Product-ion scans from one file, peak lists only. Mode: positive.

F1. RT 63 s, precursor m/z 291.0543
79.0214	1000
92.0275	687

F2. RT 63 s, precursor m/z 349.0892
79.0217	124
349.0891	1000

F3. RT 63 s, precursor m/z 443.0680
92.0271	168
219.0177	110
221.0138	80
237.0283	139
239.0226	171
257.0332	130
365.0545	1000

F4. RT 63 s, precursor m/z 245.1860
245.1859	1000

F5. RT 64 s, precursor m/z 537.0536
300.0518	116
341.1383	69
344.1339	1000
345.1371	186
349.0893	207
350.0927	34
365.0534	81
372.1654	50
443.0681	192
444.0715	36
459.0398	63
521.0821	77
527.0996	56
537.0538	251

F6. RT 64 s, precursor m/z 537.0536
92.0271	107
147.0441	351
191.9539	97
218.9747	80
234.9901	196
236.9839	67
260.9845	134
271.0055	77
294.9923	239
314.9947	66
333.0045	78
363.0163	237
381.0264	1000
459.0397	278

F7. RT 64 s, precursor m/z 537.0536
147.0441	389
191.9543	139
218.9745	75
234.9899	269
260.9844	215
272.9839	89
287.0013	69
294.9927	307
311.9953	93
314.9949	95
333.0051	107
363.0157	224
381.0271	1000
459.0410	286

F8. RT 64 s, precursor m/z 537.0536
92.0278	164
147.0438	331
234.9903	230
260.9853	171
294.9930	284
363.0151	229
381.0268	1000
459.0384	251

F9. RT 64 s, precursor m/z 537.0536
381.0281	1000
459.0401	404

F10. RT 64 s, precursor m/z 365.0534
222.0376	17
261.0446	128
262.0420	15
300.0518	116
301.0506	13
332.1338	20
341.1383	69
342.1409	14
344.1339	1000
345.1371	186
346.1387	27
349.0893	207
350.0927	34
365.0534	81

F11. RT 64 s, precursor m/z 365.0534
219.0185	229
239.0231	230
365.0547	1000

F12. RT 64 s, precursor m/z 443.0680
222.0376	17
261.0446	128
300.0518	116
332.1338	20
341.1383	69
344.1339	1000
345.1371	186
346.1387	27
349.0893	207
350.0927	34
365.0534	81
372.1654	50
406.0808	21
443.0681	192

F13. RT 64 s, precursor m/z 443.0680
56.9655	38
92.0301	31
98.9756	80
116.9860	35
128.9862	35
161.0124	49
219.0177	122
221.0124	63
237.0282	152
239.0228	195
257.0333	99
365.0542	1000
383.0652	138

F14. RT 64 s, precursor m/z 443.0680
56.9655	36
92.0289	37
98.9756	79
116.9859	51
201.0065	32
213.0436	42
219.0176	91
221.0127	39
237.0279	165
239.0226	182
257.0335	106
365.0543	1000
383.0640	94

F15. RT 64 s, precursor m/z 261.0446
222.0376	133
261.0446	1000

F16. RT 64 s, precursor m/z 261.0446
63.9985	49
79.0217	1000
98.9756	41
154.9472	45
161.0123	29
172.9577	41
192.9621	49
193.9707	33
200.9524	30
219.0180	41
237.0282	45
237.9601	48
239.0231	68
257.0336	35

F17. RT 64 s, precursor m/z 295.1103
217.0966	1000
218.1002	135
295.1104	185

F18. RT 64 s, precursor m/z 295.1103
136.0762	85
144.0804	1000
217.0964	506
234.9880	98

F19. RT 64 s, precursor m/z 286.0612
79.0217	1000
114.9859	76
123.9913	78
144.9877	297
150.9513	94
168.9619	89

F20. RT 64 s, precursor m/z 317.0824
278.0752	1000
279.0734	171
280.0717	43
284.0663	56
286.0613	209
317.0825	170

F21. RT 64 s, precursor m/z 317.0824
79.0217	1000
92.0267	166
116.0052	479
146.0076	348
278.0751	148

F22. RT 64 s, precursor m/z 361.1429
361.1430	1000

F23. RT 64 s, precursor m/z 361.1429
108.0444	293
136.0393	1000
140.0168	346
211.0712	616

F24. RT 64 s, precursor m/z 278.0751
278.0752	1000

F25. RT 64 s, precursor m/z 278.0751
79.0218	1000
92.0274	74
116.0052	311
125.0106	75
134.9794	72
137.0020	77
146.0071	246
152.9899	84
208.0688	53
217.0734	53

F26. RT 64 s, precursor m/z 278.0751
79.0217	1000
92.0276	99
116.0052	349
125.0105	78
146.0070	247

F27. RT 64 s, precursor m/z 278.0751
79.0217	1000
116.0053	271

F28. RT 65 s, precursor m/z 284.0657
245.0586	374
265.5721	125
284.0657	1000

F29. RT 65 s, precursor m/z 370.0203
293.0138	477
355.0557	848
370.0203	1000

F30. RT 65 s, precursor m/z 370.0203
187.0056	344
204.0085	365
204.9616	461
205.0166	387
222.9726	494
248.0163	306
292.0075	607
310.0161	1000

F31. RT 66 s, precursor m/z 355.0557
293.0138	562
355.0557	1000

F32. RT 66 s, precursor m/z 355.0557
92.0294	200
199.0273	407
217.0384	1000
235.0487	814
277.0421	847
295.0527	172

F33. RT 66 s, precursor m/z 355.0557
92.0284	452
199.0279	369
217.0379	1000
235.0493	612
277.0418	621

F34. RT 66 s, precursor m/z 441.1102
342.1759	1000
343.1798	132
347.1312	526
348.1345	51
441.1102	491

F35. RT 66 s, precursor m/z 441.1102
92.0278	733
381.1059	1000

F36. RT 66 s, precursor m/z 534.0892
191.9535	875
209.9649	488
233.9817	1000

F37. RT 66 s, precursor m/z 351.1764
298.2213	353
351.1765	1000

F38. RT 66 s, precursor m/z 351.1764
79.0214	189
129.1019	243
248.1391	1000
266.1491	371
273.9247	295
291.9357	234

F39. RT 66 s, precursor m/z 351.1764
79.0216	373
230.9559	278
248.1377	1000
266.1484	435
273.9255	657

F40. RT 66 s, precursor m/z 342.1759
342.1759	1000

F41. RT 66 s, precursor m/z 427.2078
427.2075	1000

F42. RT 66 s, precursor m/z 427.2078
72.0813	690
150.0916	902
343.1643	1000
391.1873	876

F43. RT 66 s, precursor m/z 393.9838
287.9742	924
315.9698	1000

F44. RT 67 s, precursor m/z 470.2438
81.0700	16
277.1698	54
295.1802	1000

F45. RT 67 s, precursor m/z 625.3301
470.2438	664
625.3301	1000

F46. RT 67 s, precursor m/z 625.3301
277.1701	41
295.1803	1000

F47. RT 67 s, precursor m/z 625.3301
277.1695	31
295.1803	1000

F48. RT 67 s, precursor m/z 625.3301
277.1702	46
295.1802	1000

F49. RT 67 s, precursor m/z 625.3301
92.0282	11
277.1697	42
295.1802	1000

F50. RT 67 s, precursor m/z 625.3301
277.1697	42
295.1802	1000

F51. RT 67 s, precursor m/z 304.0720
264.0863	766
264.5881	210
304.0720	1000

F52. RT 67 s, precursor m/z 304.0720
61.0112	128
62.0192	1000
64.0149	828
71.9298	153
90.9480	124
95.0857	363
163.0391	967
179.9539	172
181.9496	128
223.9433	856
225.9388	875
241.9546	178
243.9508	174
265.0647	295

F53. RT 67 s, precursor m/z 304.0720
62.0192	1000
64.0149	692
71.9298	149
95.0858	384
163.0390	808
166.0076	165
176.9896	221
179.9536	180
194.9995	142
223.9436	896
225.9383	691
241.9549	280
243.9515	246
265.0651	423

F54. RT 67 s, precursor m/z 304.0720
55.9352	113
62.0192	1000
64.0150	808
71.9298	184
161.9434	160
163.0391	198
179.9539	138
181.9499	187
223.9436	829
225.9390	715
226.0107	104
241.9544	185
243.9504	182
265.0659	129

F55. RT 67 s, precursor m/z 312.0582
264.0863	1000
264.5881	274
309.0969	273
312.0582	523

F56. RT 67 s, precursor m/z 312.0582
79.0217	1000
92.0270	663

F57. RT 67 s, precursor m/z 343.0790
264.0863	1000
264.5881	274
312.0582	523
343.0790	839

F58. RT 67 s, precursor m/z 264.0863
264.0863	1000

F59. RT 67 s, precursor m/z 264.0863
95.0857	1000
158.9536	369
176.9896	388
194.9999	420
237.0105	292

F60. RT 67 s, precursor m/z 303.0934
264.0863	1000
264.5881	274
303.0934	939
